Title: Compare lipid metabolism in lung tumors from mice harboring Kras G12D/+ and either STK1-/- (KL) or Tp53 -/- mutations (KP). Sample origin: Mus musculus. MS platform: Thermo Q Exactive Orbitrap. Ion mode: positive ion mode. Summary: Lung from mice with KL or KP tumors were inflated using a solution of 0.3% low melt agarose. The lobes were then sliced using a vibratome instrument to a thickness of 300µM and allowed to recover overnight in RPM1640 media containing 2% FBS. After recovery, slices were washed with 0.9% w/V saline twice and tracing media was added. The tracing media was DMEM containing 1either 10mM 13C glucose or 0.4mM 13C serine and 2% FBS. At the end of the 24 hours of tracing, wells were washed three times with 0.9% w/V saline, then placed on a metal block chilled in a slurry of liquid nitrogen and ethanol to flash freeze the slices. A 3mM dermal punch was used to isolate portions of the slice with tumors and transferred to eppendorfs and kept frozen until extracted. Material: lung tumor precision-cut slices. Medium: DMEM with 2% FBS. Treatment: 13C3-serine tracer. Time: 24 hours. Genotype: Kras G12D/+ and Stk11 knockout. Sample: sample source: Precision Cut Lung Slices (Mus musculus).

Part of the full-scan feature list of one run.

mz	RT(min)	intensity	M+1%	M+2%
744.554	13.55	8.1e5	-	-
834.600	13.55	7.1e5	-	-
531.462	13.55	6.8e5	-	-
646.549	13.55	6.2e5	-	-
728.520	13.55	6.0e5	-	-
747.572	13.55	6.0e5	-	-
788.688	13.56	5.8e6	-	-
977.761	13.56	1.7e6	37	-
625.632	13.56	8.6e5	-	-
857.792	13.56	5.9e5	-	-
849.764	13.57	7.3e6	-	-
549.487	13.57	4.4e6	37	-
825.656	13.57	4.1e6	-	-
786.682	13.57	3.8e6	72	-
1117.992	13.57	2.1e6	71	33
756.551	13.57	1.6e6	-	-
730.351	13.57	9.5e5	-	-
754.536	13.57	6.8e5	-	-
676.550	13.58	7.7e5	-	-
578.587	13.58	5.8e5	-	-
956.738	13.59	1.5e6	-	-
565.566	13.59	1.0e6	-	-
632.633	13.59	7.3e5	-	-
568.530	13.60	3.8e6	-	-
830.708	13.60	3.7e6	63	20
913.827	13.60	1.1e6	-	-
573.486	13.60	7.6e5	49	-
840.574	13.60	6.6e5	-	-
868.724	13.60	5.9e5	-	-
850.668	13.61	5.3e6	61	14
644.550	13.61	4.2e6	-	-
748.528	13.61	1.8e6	-	-
996.732	13.61	1.1e6	54	-
911.820	13.61	9.9e5	-	-
807.573	13.61	8.8e5	-	-
808.621	13.61	8.7e5	-	-
793.613	13.61	8.3e5	-	-
579.582	13.61	7.6e5	-	-
726.544	13.61	7.6e5	-	-
828.648	13.61	7.3e5	-	-
795.708	13.61	7.3e5	-	-
737.579	13.61	6.5e5	-	-
704.578	13.61	5.7e5	-	-
902.729	13.61	1.9e6	-	-
1050.773	13.61	1.8e6	80	-
957.741	13.61	1.1e6	44	-
650.644	13.61	1.0e6	-	-
880.736	13.61	1.0e6	-	-
652.651	13.61	8.4e5	-	-
927.803	13.61	7.1e5	-	-
668.655	13.61	5.7e5	55	-
651.647	13.62	8.1e5	-	-
708.544	13.62	7.2e5	-	-
834.679	13.62	5.5e5	-	-
569.533	13.63	1.2e6	-	-
912.823	13.63	9.6e5	-	-
907.806	13.63	8.8e5	-	-
812.697	13.64	6.1e6	-	-
800.616	13.64	5.9e6	47	23
833.710	13.64	3.8e6	51	19
663.474	13.64	1.7e6	59	-
849.619	13.64	1.6e6	-	-
920.709	13.64	1.4e6	70	-
712.587	13.64	1.3e6	-	-
654.545	13.64	1.2e6	50	-
1186.018	13.64	1.1e6	84	-
903.732	13.64	1.0e6	-	-
905.800	13.64	9.6e5	-	-
917.700	13.64	9.1e5	-	-
837.547	13.64	6.7e5	-	-
788.543	13.64	6.6e5	77	-
820.662	13.64	5.7e5	-	-
904.735	13.65	4.0e6	68	19
901.725	13.65	3.1e6	-	-
843.717	13.65	2.4e6	-	-
861.681	13.65	2.3e6	64	-
845.724	13.65	1.1e6	-	-
672.613	13.65	7.4e5	58	-
910.817	13.65	7.1e5	-	-
632.561	13.65	6.5e5	-	-
677.568	13.65	6.1e5	-	-
798.682	13.66	4.1e6	59	26
633.485	13.66	2.4e6	38	-
780.671	13.66	1.5e6	53	28
611.531	13.66	1.2e6	-	-
793.699	13.67	4.6e6	34	-
826.668	13.67	3.0e6	58	-
832.240	13.67	2.6e6	77	65
848.615	13.67	2.0e6	-	-
713.591	13.67	8.2e5	-	-
1550.342	13.67	6.7e5	-	-
596.597	13.68	6.3e6	-	-
597.601	13.68	5.8e6	-	-
1263.117	13.68	1.8e6	76	48
705.661	13.68	1.6e6	-	-
1212.034	13.68	1.5e6	84	-
1314.201	13.68	2.7e6	101	59
906.804	13.68	6.8e5	-	-
684.568	13.70	3.2e6	43	-
645.545	13.70	3.2e6	48	-
1292.219	13.70	2.9e6	91	51
890.663	13.70	2.8e6	66	-
610.592	13.70	1.9e6	46	-
667.527	13.70	1.5e6	48	-
909.813	13.70	1.1e6	-	-
759.637	13.70	7.8e5	46	-
904.796	13.70	6.7e5	-	-
580.528	13.71	2.5e6	-	-
1026.773	13.71	1.2e6	70	-
846.621	13.71	8.7e5	-	-
908.810	13.71	7.5e5	-	-
706.665	13.71	7.4e5	-	-
986.756	13.71	6.9e5	-	-
1606.382	13.71	5.6e5	-	-
576.506	13.72	1.6e6	-	-
864.646	13.72	1.0e6	-	-
828.674	13.72	6.1e5	-	-
1078.797	13.72	5.9e5	-	-
874.631	13.73	2.6e6	60	29
640.624	13.73	2.0e6	53	22
1076.789	13.74	1.7e6	-	-
1616.377	13.74	1.0e6	110	92
1629.380	13.74	1.0e6	149	-
1295.122	13.74	8.6e5	-	-
970.725	13.74	6.3e5	-	-
823.665	13.75	4.9e6	54	-
1002.773	13.75	3.5e6	59	21
764.522	13.75	7.6e5	-	-
916.678	13.75	5.5e6	56	19
652.537	13.75	1.7e6	-	-
853.656	13.75	8.4e5	80	61
824.616	13.76	5.8e6	71	-
669.545	13.76	4.6e6	47	13
691.527	13.76	3.4e6	49	17
1077.792	13.76	1.3e6	-	-
639.475	13.76	1.3e6	-	-
1296.126	13.76	7.7e5	-	-
705.506	13.76	6.0e5	-	-
805.697	13.77	9.2e5	-	-
583.509	13.77	9.0e5	-	-
707.501	13.77	5.9e5	-	-
665.490	13.78	6.9e6	38	8
624.620	13.78	4.1e6	35	-
623.616	13.78	3.9e6	-	-
839.686	13.78	2.1e6	-	-
509.472	13.78	7.7e5	-	-
622.613	13.79	4.9e6	-	-
608.598	13.79	1.5e6	43	-
926.760	13.79	9.5e5	-	-
604.603	13.79	6.3e5	-	-
640.478	13.79	6.0e5	-	-
668.561	13.80	5.4e6	50	-
590.587	13.80	1.6e6	42	-
866.663	13.81	6.3e6	60	-
861.764	13.81	1.9e6	59	-
660.558	13.81	1.8e6	-	-
876.684	13.81	1.1e6	53	-
962.757	13.81	9.6e5	-	-
825.673	13.81	8.8e5	-	-
1277.046	13.81	7.0e5	-	-
768.468	13.81	6.0e5	-	-
858.754	13.82	1.8e6	57	-
867.717	13.82	1.5e6	-	-
656.560	13.82	1.3e6	-	-
849.681	13.82	1.0e6	-	-
654.596	13.82	7.8e5	-	-
914.723	13.82	5.8e5	-	-
740.522	13.82	1.4e6	46	-
1052.789	13.82	1.4e6	66	-
541.519	13.82	1.3e6	43	-
523.508	13.82	1.2e6	34	-
815.553	13.82	6.3e5	-	-
826.632	13.83	4.2e6	61	27
963.760	13.83	7.4e5	-	-
563.530	13.83	6.2e5	-	-
754.536	13.83	6.0e5	-	-
688.621	13.83	5.9e5	-	-
599.502	13.84	1.5e6	54	-
762.528	13.84	8.5e5	46	-
927.763	13.84	7.3e5	-	-
872.614	13.84	6.8e5	70	-
732.589	13.85	9.9e5	54	-
718.538	13.85	5.9e5	-	-
911.780	13.86	1.6e6	70	-
908.770	13.86	1.2e6	65	-
808.621	13.87	3.7e6	55	-
820.719	13.87	3.2e6	52	-
1028.789	13.87	2.5e6	-	-
683.500	13.87	1.9e6	44	-
976.766	13.87	1.9e6	64	53
712.587	13.87	1.5e6	37	-
917.732	13.87	1.2e6	-	-
772.665	13.87	7.2e5	-	-
674.571	13.87	6.4e5	-	-
804.647	13.87	6.3e5	-	-
636.619	13.88	9.2e5	-	-
868.720	13.88	7.7e5	-	-
694.610	13.88	6.2e5	-	-
672.628	13.89	3.5e6	51	14
772.273	13.89	2.4e6	57	46
